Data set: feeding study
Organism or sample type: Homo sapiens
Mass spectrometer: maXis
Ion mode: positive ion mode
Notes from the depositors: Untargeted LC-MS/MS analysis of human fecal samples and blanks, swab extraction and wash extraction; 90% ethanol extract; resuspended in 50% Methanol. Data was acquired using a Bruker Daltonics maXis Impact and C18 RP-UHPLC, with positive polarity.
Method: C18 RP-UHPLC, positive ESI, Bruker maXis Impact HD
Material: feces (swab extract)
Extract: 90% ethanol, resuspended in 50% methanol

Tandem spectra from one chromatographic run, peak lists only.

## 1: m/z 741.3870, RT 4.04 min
m/e	133.085	137.056	163.078	180.101	213.165	345.149	353.156	369.190	425.213	741.387
rel. int.	1	1	1	1	1	1	1	1	1	100

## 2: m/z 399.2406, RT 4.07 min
m/e	89.060	133.085	233.071	251.080	260.108	277.099	347.168	375.194	379.180	391.194
rel. int.	100	94	52	55	45	43	39	46	77	70

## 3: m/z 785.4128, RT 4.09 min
m/e	437.206	785.413
rel. int.	1	100

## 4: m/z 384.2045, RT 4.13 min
m/e	84.082	120.083	121.065	123.042	139.005	151.076	163.076	175.117	197.079	384.203
rel. int.	14	14	17	16	14	14	14	15	14	100

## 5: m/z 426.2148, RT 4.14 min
m/e	105.034	126.092	149.061	180.102	181.107	233.074	349.184	423.205	423.701	426.214
rel. int.	5	4	5	64	7	4	3	7	5	100

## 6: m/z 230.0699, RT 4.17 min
m/e	77.039	105.034	145.018	149.059	150.062	160.991	165.993	179.002	197.012	215.023
rel. int.	12	100	6	37	7	43	8	46	39	32

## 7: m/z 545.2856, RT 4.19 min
m/e	89.060	133.085	233.076	261.130	393.209	542.276	542.778	543.279	543.779	545.284
rel. int.	4	4	3	2	2	22	16	10	2	100

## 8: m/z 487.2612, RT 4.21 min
m/e	233.076	279.120	349.181	393.211	462.239	484.251	484.299	484.755	485.256	487.261
rel. int.	7	4	4	4	4	14	5	9	4	100

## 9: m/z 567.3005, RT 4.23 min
m/e	89.060	133.086	393.210	437.236	542.278	564.288	564.790	565.292	565.797	567.297
rel. int.	4	4	2	1	2	18	13	8	2	100

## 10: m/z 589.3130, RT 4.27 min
m/e	89.060	133.086	177.111	393.209	437.234	586.302	586.803	587.306	587.807	589.310
rel. int.	5	5	2	2	2	20	12	6	2	100

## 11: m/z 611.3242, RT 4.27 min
m/e	89.061	133.086	305.156	349.183	393.210	608.317	608.814	609.319	609.815	611.323
rel. int.	2	4	2	2	2	15	8	6	2	100

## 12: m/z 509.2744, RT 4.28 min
m/e	181.085	267.121	277.097	297.131	393.209	484.252	506.267	506.770	507.267	509.274
rel. int.	4	7	4	5	4	5	15	6	7	100

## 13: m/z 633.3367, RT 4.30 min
m/e	89.059	133.086	343.164	393.208	437.235	630.327	630.828	631.330	631.825	633.336
rel. int.	2	2	2	2	2	14	9	6	2	100

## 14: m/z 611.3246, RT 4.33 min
m/e	89.060	133.086	261.131	393.208	437.234	608.315	608.817	609.318	609.819	611.324
rel. int.	3	4	2	2	2	18	10	6	2	100

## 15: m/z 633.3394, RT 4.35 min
m/e	89.060	133.086	344.172	349.183	437.235	630.328	630.829	631.331	631.833	633.336
rel. int.	3	5	3	1	2	15	10	6	2	100

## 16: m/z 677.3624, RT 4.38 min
m/e	89.060	133.087	393.210	437.233	481.260	674.354	674.856	675.355	675.855	677.362
rel. int.	2	3	2	2	3	15	10	6	2	100

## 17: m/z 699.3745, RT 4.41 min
m/e	89.060	133.086	349.182	437.237	481.262	696.367	696.870	697.368	697.865	699.375
rel. int.	2	3	2	2	2	12	9	5	2	100

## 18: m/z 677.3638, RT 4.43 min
m/e	89.060	133.086	393.209	437.235	481.262	674.354	674.856	675.355	675.858	677.362
rel. int.	4	4	2	2	2	15	10	5	2	100

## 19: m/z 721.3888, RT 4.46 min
m/e	89.060	133.086	177.111	349.184	437.236	718.381	718.881	719.378	719.880	721.388
rel. int.	5	7	2	3	3	14	10	6	3	100

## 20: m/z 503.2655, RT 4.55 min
m/e	89.060	133.085	277.096	393.209	437.238	481.256	482.262	501.260	501.593	503.266
rel. int.	47	51	27	33	64	54	25	67	41	100

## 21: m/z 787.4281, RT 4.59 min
m/e	89.060	133.086	177.111	437.237	481.262	784.417	784.919	785.419	785.920	787.426
rel. int.	4	6	4	2	3	10	8	6	2	100

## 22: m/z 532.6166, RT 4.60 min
m/e	89.060	133.086	349.179	393.209	437.237	481.264	525.286	530.608	530.941	532.615
rel. int.	38	23	21	24	31	37	33	40	43	100

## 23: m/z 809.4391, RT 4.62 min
m/e	89.060	133.086	177.112	217.119	437.235	806.429	806.930	807.431	807.936	809.438
rel. int.	4	10	4	4	3	10	8	6	3	100

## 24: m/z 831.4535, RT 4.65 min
m/e	89.060	133.087	177.112	180.103	303.168	569.320	828.441	828.949	829.441	831.451
rel. int.	4	12	6	8	4	4	8	10	3	100

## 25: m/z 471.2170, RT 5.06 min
m/e	123.040	181.082	207.098	209.078	223.093	237.110	261.109	262.111	267.116	281.134
rel. int.	22	12	12	26	11	14	100	15	10	9

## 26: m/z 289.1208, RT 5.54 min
m/e	95.084	97.064	113.061	121.100	123.082	137.096	139.002	145.021	243.116	289.121
rel. int.	10	8	8	12	11	13	6	6	6	100

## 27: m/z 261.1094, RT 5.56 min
m/e	123.083	139.003	157.016	160.118	171.031	179.109	191.067	211.122	259.111
rel. int.	37	24	31	20	22	19	18	19	100

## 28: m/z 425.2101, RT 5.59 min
m/e	123.040	130.064	131.067	137.055	168.101	180.100	183.062	237.104	295.149	423.191
rel. int.	27	100	17	12	29	15	14	20	13	13

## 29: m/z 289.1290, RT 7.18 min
m/e	93.071	95.086	97.067	109.067	123.082	139.112	157.019	175.029	287.115	289.129
rel. int.	13	12	11	9	18	9	13	9	14	100

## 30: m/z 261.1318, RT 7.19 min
m/e	95.087	101.062	107.083	109.071	121.103	123.083	145.104	165.092	259.117	261.132
rel. int.	9	6	6	6	11	9	7	8	17	100

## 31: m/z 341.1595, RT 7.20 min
m/e	105.034	106.037	121.103	123.081	137.096	139.008	163.077	164.080	209.081	341.161
rel. int.	100	5	5	13	7	6	68	6	15	7

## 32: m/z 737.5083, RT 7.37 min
m/e	123.041	123.082	133.089	181.086	197.080	211.097	223.096	735.428	735.932	737.507
rel. int.	7	4	3	5	4	5	4	9	7	100

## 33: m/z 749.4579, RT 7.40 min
m/e	123.041	123.082	144.078	181.084	195.101	197.081	221.117	223.096	253.108	749.454
rel. int.	6	6	5	6	5	8	5	4	5	100

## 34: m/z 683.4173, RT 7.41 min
m/e	89.061	123.044	133.088	137.059	181.085	195.101	209.080	237.112	253.108	683.414
rel. int.	4	9	8	5	7	7	5	5	5	100

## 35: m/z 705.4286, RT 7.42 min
m/e	123.043	133.086	137.059	197.079	209.079	255.120	329.162	345.156	387.205	705.428
rel. int.	10	8	9	9	7	9	7	8	6	100

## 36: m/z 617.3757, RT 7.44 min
m/e	123.044	137.059	393.977	413.978	455.990	475.996	477.998	540.010	558.022	617.373
rel. int.	11	12	11	9	12	15	21	45	13	100

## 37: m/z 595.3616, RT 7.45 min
m/e	121.066	123.082	137.059	195.102	209.079	237.112	295.119	295.155	323.150	595.361
rel. int.	15	18	12	13	11	15	12	11	13	100

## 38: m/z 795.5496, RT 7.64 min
m/e	123.042	123.081	137.062	197.080	209.080	211.093	237.113	403.197	439.227	795.550
rel. int.	4	3	2	3	3	2	2	2	2	100

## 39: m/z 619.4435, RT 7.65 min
m/e	331.957	393.975	413.981	415.976	455.993	476.000	477.993	540.011	558.020	619.444
rel. int.	4	6	4	6	5	6	10	28	11	100

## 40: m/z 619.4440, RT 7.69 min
m/e	393.974	413.982	415.978	455.990	476.000	477.994	540.011	541.013	558.022	619.444
rel. int.	4	3	3	3	4	8	16	2	6	100

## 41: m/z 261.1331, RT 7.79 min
m/e	71.050	91.060	93.072	107.087	109.066	111.046	123.082	259.120	261.133
rel. int.	5	7	6	6	6	6	12	21	100

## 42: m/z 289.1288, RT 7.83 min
m/e	95.084	99.045	109.066	109.102	121.101	123.082	139.006	139.076	287.109	289.129
rel. int.	8	9	9	10	10	14	8	8	10	100

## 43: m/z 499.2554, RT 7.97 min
m/e	123.042	137.059	179.073	181.086	193.085	195.100	235.133	253.107	255.123	295.152
rel. int.	100	57	52	79	65	53	46	49	63	48

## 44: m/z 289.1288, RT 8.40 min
m/e	97.066	109.064	109.100	121.100	123.081	125.064	137.096	169.085	287.114	289.126
rel. int.	15	9	8	13	10	9	9	12	9	100

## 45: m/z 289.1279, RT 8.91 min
m/e	79.054	95.087	97.065	99.045	119.087	121.102	165.091	167.106	287.111	289.127
rel. int.	7	11	7	7	12	16	7	8	14	100

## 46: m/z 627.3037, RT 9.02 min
m/e	123.042	137.057	197.079	209.080	223.094	237.111	295.153	323.146	329.156	624.035
rel. int.	100	43	45	52	37	48	42	32	39	51

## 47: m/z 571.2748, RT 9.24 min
m/e	123.042	137.058	181.084	195.100	197.078	209.081	253.105	255.123	295.153	329.156
rel. int.	100	46	55	39	68	52	43	37	39	63

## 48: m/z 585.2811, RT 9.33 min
m/e	123.042	137.058	181.084	193.084	209.079	237.110	295.152	299.141	329.156	341.159
rel. int.	45	25	41	22	54	23	21	100	36	27

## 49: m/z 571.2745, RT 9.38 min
m/e	123.042	137.058	181.084	195.100	197.078	209.080	223.095	235.131	329.160	569.296
rel. int.	100	68	73	62	40	68	42	40	65	43

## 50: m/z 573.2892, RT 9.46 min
m/e	123.043	137.058	181.085	197.081	209.079	237.112	255.121	267.121	323.151	329.159
rel. int.	100	50	56	56	42	47	44	51	36	62

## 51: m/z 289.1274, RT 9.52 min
m/e	97.066	101.061	109.065	119.085	121.101	123.081	135.081	137.103	287.114	289.128
rel. int.	14	9	10	7	12	13	10	7	15	100

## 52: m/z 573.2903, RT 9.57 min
m/e	123.042	123.081	137.057	181.085	195.099	197.078	237.112	255.122	311.147	329.159
rel. int.	100	37	53	69	50	50	42	73	34	91

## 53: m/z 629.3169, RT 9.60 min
m/e	123.042	137.058	181.086	195.100	197.080	209.079	255.122	323.147	329.156	341.156
rel. int.	100	74	71	55	54	52	53	48	86	45

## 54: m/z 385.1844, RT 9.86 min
m/e	121.064	123.042	123.081	137.057	139.075	179.069	181.085	183.063	237.110	255.120
rel. int.	36	69	39	34	28	32	52	70	37	100

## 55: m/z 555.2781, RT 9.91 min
m/e	123.042	123.081	137.056	181.085	195.099	209.079	223.093	237.110	295.153	552.636
rel. int.	100	56	37	70	38	47	43	54	42	61

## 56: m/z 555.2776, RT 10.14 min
m/e	123.042	123.081	137.058	181.085	195.100	197.079	237.109	267.121	295.151	552.638
rel. int.	100	31	33	51	38	45	60	35	40	59

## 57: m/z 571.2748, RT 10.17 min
m/e	123.042	137.058	181.084	193.085	209.079	255.120	267.120	313.161	325.163	329.159
rel. int.	100	60	87	57	56	56	52	64	57	63

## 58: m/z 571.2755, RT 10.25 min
m/e	123.042	137.058	181.083	195.100	197.079	209.079	237.109	255.121	267.120	329.156
rel. int.	100	59	75	49	48	52	63	52	47	76

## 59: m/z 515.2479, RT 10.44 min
m/e	97.065	123.042	123.081	181.084	195.100	197.080	209.078	237.110	255.120	513.269
rel. int.	30	100	67	75	31	50	37	49	49	39

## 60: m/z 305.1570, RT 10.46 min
m/e	97.065	107.085	109.065	121.099	123.083	133.103	169.087	249.114	303.143	305.158
rel. int.	6	4	5	4	7	4	8	5	11	100
